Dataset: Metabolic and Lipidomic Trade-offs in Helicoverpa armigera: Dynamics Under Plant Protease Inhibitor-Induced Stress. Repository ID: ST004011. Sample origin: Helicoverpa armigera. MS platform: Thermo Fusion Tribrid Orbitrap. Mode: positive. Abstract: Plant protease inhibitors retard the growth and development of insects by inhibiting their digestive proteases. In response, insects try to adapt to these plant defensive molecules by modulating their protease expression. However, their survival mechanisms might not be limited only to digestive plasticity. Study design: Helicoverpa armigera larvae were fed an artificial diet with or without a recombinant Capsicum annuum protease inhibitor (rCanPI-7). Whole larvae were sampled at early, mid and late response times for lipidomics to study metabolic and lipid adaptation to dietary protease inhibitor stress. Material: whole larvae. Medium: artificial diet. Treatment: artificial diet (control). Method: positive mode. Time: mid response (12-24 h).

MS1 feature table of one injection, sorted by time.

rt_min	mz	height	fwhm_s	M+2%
14.24	874.788	2.4e5	11	-
14.24	771.649	1.9e5	7	-
14.24	447.117	1.7e5	111	-
14.24	876.804	1.5e5	7	-
14.24	830.664	1.2e5	7	-
14.24	900.800	1.1e5	11	-
14.24	950.786	9.8e4	9	-
14.24	556.443	7.7e4	53	-
14.24	423.275	6.4e4	20	-
14.27	1055.300	1.6e5	7	80
14.27	933.829	1.2e5	9	-
14.27	353.232	8.9e4	104	-
14.30	920.771	5.7e5	5	-
14.30	684.651	4.9e5	9	-
14.33	686.612	5.8e5	16	-
14.33	211.184	4.1e5	11	-
14.33	319.284	4.0e5	33	-
14.33	464.143	3.2e5	160	-
14.33	211.186	2.1e5	9	-
14.36	896.690	8.7e5	12	-
14.36	844.787	7.6e5	11	-
14.36	202.078	7.3e5	14	-
14.39	888.861	8.2e5	10	-
14.39	224.445	7.8e5	10	-
14.39	1034.850	6.7e5	9	-
14.39	889.849	5.3e5	5	-
14.39	217.688	2.7e5	14	-
14.39	224.317	2.7e5	12	-
14.42	754.693	5.5e5	14	-
14.47	970.718	8.6e5	14	-
14.47	880.797	4.7e5	14	-
14.47	758.570	3.9e5	9	-
14.47	446.120	3.1e5	112	-
14.50	932.827	6.3e5	14	-
14.62	960.801	7.8e5	14	-
14.62	224.949	6.6e5	14	-
14.62	218.445	5.5e5	14	-
14.65	218.442	8.1e5	14	-
14.65	221.407	2.9e5	12	-
14.68	906.828	8.2e5	11	-
